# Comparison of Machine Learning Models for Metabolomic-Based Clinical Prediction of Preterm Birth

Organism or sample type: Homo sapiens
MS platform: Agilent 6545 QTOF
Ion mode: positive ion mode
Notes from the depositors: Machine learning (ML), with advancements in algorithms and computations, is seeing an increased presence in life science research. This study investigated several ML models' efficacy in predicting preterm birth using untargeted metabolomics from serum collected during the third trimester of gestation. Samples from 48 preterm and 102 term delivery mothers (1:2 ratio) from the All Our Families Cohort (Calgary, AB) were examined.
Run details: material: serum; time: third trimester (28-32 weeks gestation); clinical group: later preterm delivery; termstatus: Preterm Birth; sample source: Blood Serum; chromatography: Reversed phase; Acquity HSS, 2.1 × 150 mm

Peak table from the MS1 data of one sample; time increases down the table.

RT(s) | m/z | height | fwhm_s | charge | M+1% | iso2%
241 | 519.315 | 7.9e2 | 17 | - | - | -
241 | 402.199 | 7.8e2 | 5 | - | - | -
241 | 612.334 | 1.8e3 | 15 | - | - | -
241 | 301.151 | 1.6e3 | 5 | - | - | -
241 | 307.161 | 1.5e3 | 4 | - | - | -
241 | 839.450 | 1.5e3 | 18 | 1 | 46 | -
241 | 158.117 | 1.3e3 | 7 | - | - | -
241 | 269.136 | 1.0e3 | 8 | - | - | -
241 | 277.117 | 9.0e2 | 3 | - | - | -
241 | 548.292 | 8.8e2 | 8 | 1 | 48 | -
241 | 255.120 | 3.5e3 | 14 | - | - | -
241 | 363.161 | 2.3e3 | 3 | - | - | -
241 | 728.382 | 2.2e3 | 6 | 1 | 37 | 16
241 | 603.334 | 1.2e3 | 11 | 1 | 30 | -
241 | 95.086 | 1.0e3 | 10 | - | - | -
241 | 290.158 | 9.6e2 | 8 | - | - | -
242 | 154.122 | 2.2e3 | 4 | - | - | -
242 | 208.094 | 1.7e3 | 3 | - | - | -
242 | 198.110 | 1.2e3 | 6 | - | - | -
242 | 594.324 | 4.3e3 | 13 | - | - | -
242 | 542.300 | 3.7e3 | 18 | 1 | 25 | -
242 | 667.377 | 2.2e3 | 7 | - | - | -
242 | 196.058 | 2.6e3 | 3 | - | - | -
242 | 281.134 | 8.5e2 | 10 | - | - | -
242 | 317.153 | 7.7e2 | 5 | - | - | -
242 | 303.136 | 7.5e2 | 1 | - | - | -
242 | 504.266 | 7.4e2 | 10 | - | - | -
243 | 192.099 | 1.1e3 | 14 | - | - | -
243 | 293.146 | 7.8e2 | 4 | - | - | -
243 | 189.050 | 3.7e3 | 3 | - | - | -
243 | 330.144 | 3.4e3 | 3 | 1 | 22 | -
243 | 190.084 | 1.4e3 | 3 | - | - | -
243 | 595.327 | 1.3e3 | 15 | - | - | -
243 | 183.033 | 1.2e3 | 3 | - | - | -
243 | 112.533 | 7.8e2 | 4 | - | - | -
244 | 524.282 | 3.6e3 | 7 | 1 | 31 | -
244 | 463.289 | 2.3e3 | 3 | 1 | 28 | -
244 | 308.688 | 1.2e3 | 11 | - | - | -
244 | 165.048 | 1.3e3 | 4 | - | - | -
244 | 155.106 | 1.0e3 | 7 | - | - | -
244 | 284.184 | 8.8e2 | 4 | - | - | -
244 | 185.078 | 3.6e3 | 5 | - | - | -
244 | 169.084 | 1.1e3 | 7 | - | - | -
245 | 100.075 | 2.6e3 | 6 | - | - | -
245 | 327.661 | 8.4e2 | 13 | 2 | 44 | -
245 | 297.130 | 3.2e3 | 6 | 1 | 14 | -
245 | 616.368 | 2.6e3 | 12 | 1 | 31 | -
245 | 170.165 | 1.8e3 | 4 | - | - | -
245 | 753.448 | 9.5e2 | 3 | - | - | -
245 | 202.596 | 7.8e2 | 3 | - | - | -
246 | 128.107 | 3.8e3 | 3 | 1 | 10 | -
246 | 211.057 | 1.5e3 | 4 | - | - | -
246 | 275.079 | 1.3e3 | 6 | - | - | -
246 | 115.040 | 1.0e3 | 5 | - | - | -
246 | 206.153 | 8.4e2 | 4 | - | - | -
246 | 449.243 | 7.6e2 | 13 | - | - | -
246 | 414.199 | 1.8e3 | 3 | 1 | 19 | -
246 | 640.360 | 4.1e3 | 12 | 1 | 21 | -
246 | 138.054 | 1.2e3 | 4 | - | - | -
246 | 398.203 | 1.1e3 | 13 | 1 | 31 | -
246 | 442.242 | 8.6e2 | 6 | - | - | -
247 | 335.658 | 9.6e2 | 5 | 2 | 33 | -
247 | 252.122 | 9.5e2 | 5 | - | - | -
247 | 160.036 | 9.1e2 | 4 | - | - | -
247 | 317.206 | 4.1e3 | 3 | 1 | 13 | -
247 | 441.245 | 3.1e3 | 6 | - | - | -
247 | 289.151 | 1.9e3 | 20 | - | - | -
247 | 127.055 | 7.9e2 | 3 | - | - | -
247 | 255.083 | 2.8e3 | 4 | 1 | 12 | -
247 | 632.362 | 9.8e2 | 5 | 1 | 37 | -
247 | 177.050 | 9.6e2 | 4 | - | - | -
248 | 264.124 | 2.6e3 | 3 | - | - | -
248 | 211.143 | 1.5e3 | 4 | - | - | -
248 | 472.240 | 1.0e3 | 7 | - | - | -
248 | 316.685 | 7.9e2 | 5 | - | - | -
248 | 227.125 | 7.6e2 | 7 | - | - | -
248 | 243.083 | 1.5e3 | 3 | - | - | -
248 | 61.007 | 1.2e3 | 12 | - | - | -
248 | 251.124 | 5.0e3 | 3 | - | - | -
248 | 261.129 | 7.5e2 | 5 | - | - | -
249 | 202.083 | 3.2e3 | 4 | - | - | -
249 | 186.068 | 2.7e3 | 3 | 1 | 13 | 37
249 | 203.138 | 2.1e3 | 3 | - | - | -
249 | 153.090 | 9.9e2 | 6 | - | - | -
249 | 95.049 | 1.5e3 | 3 | - | - | -
249 | 254.137 | 7.5e2 | 4 | - | - | -
249 | 141.091 | 2.0e3 | 4 | - | - | -
249 | 201.109 | 1.8e3 | 4 | - | - | -
250 | 245.185 | 5.3e3 | 3 | 1 | 11 | -
250 | 123.091 | 1.0e3 | 14 | - | - | -
250 | 446.225 | 9.0e2 | 7 | - | - | -
250 | 221.128 | 1.8e3 | 3 | - | - | -
250 | 205.084 | 1.5e3 | 5 | - | - | -
250 | 202.596 | 1.4e3 | 3 | 2 | 38 | -
250 | 322.211 | 9.0e2 | 7 | - | - | -
250 | 753.449 | 4.0e3 | 2 | 1 | 29 | 8
250 | 253.153 | 1.1e3 | 4 | - | - | -
250 | 91.054 | 8.9e2 | 5 | - | - | -
250 | 299.109 | 7.4e2 | 4 | - | - | -
251 | 152.036 | 2.1e3 | 3 | 2 | 20 | -
251 | 257.098 | 1.7e3 | 18 | - | - | -
251 | 305.147 | 1.1e3 | 3 | - | - | -
251 | 172.549 | 1.0e3 | 3 | - | - | -
251 | 309.081 | 9.1e2 | 3 | - | - | -
251 | 149.023 | 9.4e2 | 4 | - | - | -
251 | 263.052 | 4.2e3 | 3 | 1 | 11 | -
251 | 213.073 | 1.9e3 | 4 | - | - | -
251 | 372.497 | 8.4e2 | 4 | 3 | 69 | -
252 | 105.033 | 4.1e3 | 3 | 1 | 10 | -
252 | 160.133 | 3.2e3 | 3 | 1 | 12 | -
252 | 180.065 | 3.0e3 | 3 | - | - | -
252 | 333.150 | 2.9e3 | 4 | 1 | 17 | -
252 | 509.271 | 1.5e3 | 19 | - | - | -
252 | 114.128 | 1.1e3 | 3 | - | - | -
252 | 223.059 | 9.2e2 | 3 | - | - | -
252 | 550.259 | 9.1e2 | 3 | 2 | 47 | -
252 | 140.012 | 7.5e2 | 4 | - | - | -
252 | 345.178 | 2.2e3 | 4 | 1 | 21 | -
252 | 202.047 | 1.4e3 | 3 | - | - | -
252 | 224.029 | 1.0e3 | 3 | - | - | -
252 | 218.063 | 9.5e2 | 3 | - | - | -
252 | 207.099 | 2.3e3 | 7 | - | - | -
252 | 778.445 | 1.4e3 | 12 | - | - | -
253 | 291.167 | 2.2e3 | 6 | - | - | -
253 | 227.149 | 1.2e3 | 3 | - | - | -
253 | 193.143 | 2.5e3 | 6 | - | - | -
253 | 197.115 | 1.7e3 | 8 | - | - | -
253 | 407.187 | 1.5e3 | 3 | - | - | -
253 | 294.084 | 8.7e2 | 6 | - | - | -
254 | 123.080 | 2.3e3 | 4 | - | - | -
254 | 314.149 | 7.7e2 | 4 | - | - | -
254 | 269.135 | 2.9e3 | 3 | 1 | 17 | -
254 | 235.094 | 2.2e3 | 9 | - | - | -
254 | 610.319 | 1.3e3 | 6 | 1 | 34 | -
254 | 148.562 | 1.1e3 | 3 | - | - | -
254 | 301.095 | 8.6e2 | 3 | - | - | -
254 | 811.455 | 5.4e3 | 11 | 1 | 39 | -
254 | 415.511 | 3.5e3 | 3 | 3 | 58 | -
254 | 614.780 | 3.3e3 | 3 | 2 | 72 | -
254 | 364.221 | 1.9e3 | 14 | - | - | -
254 | 311.885 | 1.7e3 | 4 | 2 | 20 | -
254 | 627.353 | 1.6e3 | 23 | - | - | -
254 | 513.302 | 1.6e3 | 3 | 1 | 33 | -
254 | 622.762 | 1.5e3 | 3 | 2 | 58 | -
254 | 252.123 | 1.1e3 | 3 | - | - | -
254 | 654.368 | 9.9e2 | 14 | - | - | -
254 | 659.360 | 9.3e2 | 9 | 1 | 49 | -
254 | 742.397 | 7.4e2 | 19 | - | - | -
255 | 670.376 | 4.4e3 | 14 | 1 | 34 | -
255 | 287.145 | 1.5e3 | 4 | - | - | -
255 | 402.862 | 1.5e3 | 3 | 3 | 71 | -
255 | 727.436 | 1.3e3 | 12 | - | - | -
255 | 950.518 | 1.3e3 | 13 | 1 | 56 | -
255 | 714.401 | 1.1e3 | 16 | 1 | 36 | -
255 | 312.136 | 1.0e3 | 3 | - | - | -
255 | 797.439 | 8.2e2 | 13 | 1 | 43 | -
255 | 230.107 | 8.2e2 | 6 | - | - | -
255 | 625.771 | 8.0e2 | 4 | 2 | 65 | -
255 | 218.117 | 7.4e2 | 3 | - | - | -
255 | 705.392 | 3.2e3 | 12 | 1 | 42 | -
255 | 497.272 | 3.1e3 | 22 | - | - | -
255 | 765.418 | 2.5e3 | 24 | 1 | 38 | -
255 | 521.748 | 1.6e3 | 3 | 2 | 63 | -
255 | 723.403 | 1.6e3 | 13 | 1 | 43 | -
255 | 116.106 | 1.3e3 | 3 | - | - | -
255 | 538.299 | 8.9e2 | 11 | - | - | -
255 | 116.550 | 8.7e2 | 6 | - | - | -
255 | 380.252 | 8.7e2 | 3 | - | - | -
255 | 529.731 | 8.6e2 | 3 | 2 | 52 | -
255 | 635.351 | 2.8e3 | 7 | 1 | 43 | -
255 | 353.490 | 2.1e3 | 3 | 3 | 50 | -
255 | 555.312 | 1.1e3 | 21 | - | - | -
255 | 253.140 | 8.9e2 | 4 | - | - | -
255 | 450.880 | 8.8e2 | 3 | - | - | -
255 | 364.723 | 7.2e2 | 13 | - | - | -
255 | 908.506 | 7.2e2 | 11 | 1 | 52 | -
255 | 361.151 | 1.4e3 | 4 | 1 | 20 | -
255 | 207.062 | 1.2e3 | 10 | - | - | -
255 | 347.899 | 9.0e2 | 4 | - | - | -
256 | 463.529 | 1.4e3 | 3 | 3 | 60 | -
256 | 686.806 | 1.0e3 | 3 | 2 | 64 | -
256 | 632.300 | 5.3e3 | 3 | 2 | 59 | -
256 | 653.368 | 3.7e3 | 17 | - | - | -
256 | 668.362 | 1.4e3 | 17 | - | - | -
256 | 348.150 | 8.1e2 | 3 | - | - | -
256 | 267.178 | 7.1e2 | 6 | - | - | -
256 | 175.073 | 1.6e3 | 4 | - | - | -
256 | 179.154 | 1.0e3 | 4 | - | - | -
256 | 571.308 | 7.2e2 | 16 | - | - | -
257 | 498.275 | 8.6e2 | 22 | - | - | -
257 | 643.290 | 7.6e2 | 3 | 2 | 62 | -
257 | 233.126 | 7.5e2 | 3 | - | - | -
257 | 215.022 | 7.4e2 | 7 | - | - | -
257 | 208.094 | 3.4e3 | 3 | - | - | -
257 | 209.078 | 3.1e3 | 13 | - | - | -
257 | 152.070 | 2.4e3 | 4 | - | - | -
257 | 889.513 | 1.1e3 | 11 | - | - | -
257 | 162.127 | 1.0e3 | 4 | - | - | -
257 | 319.170 | 9.5e2 | 2 | - | - | -
257 | 269.098 | 9.2e2 | 5 | - | - | -
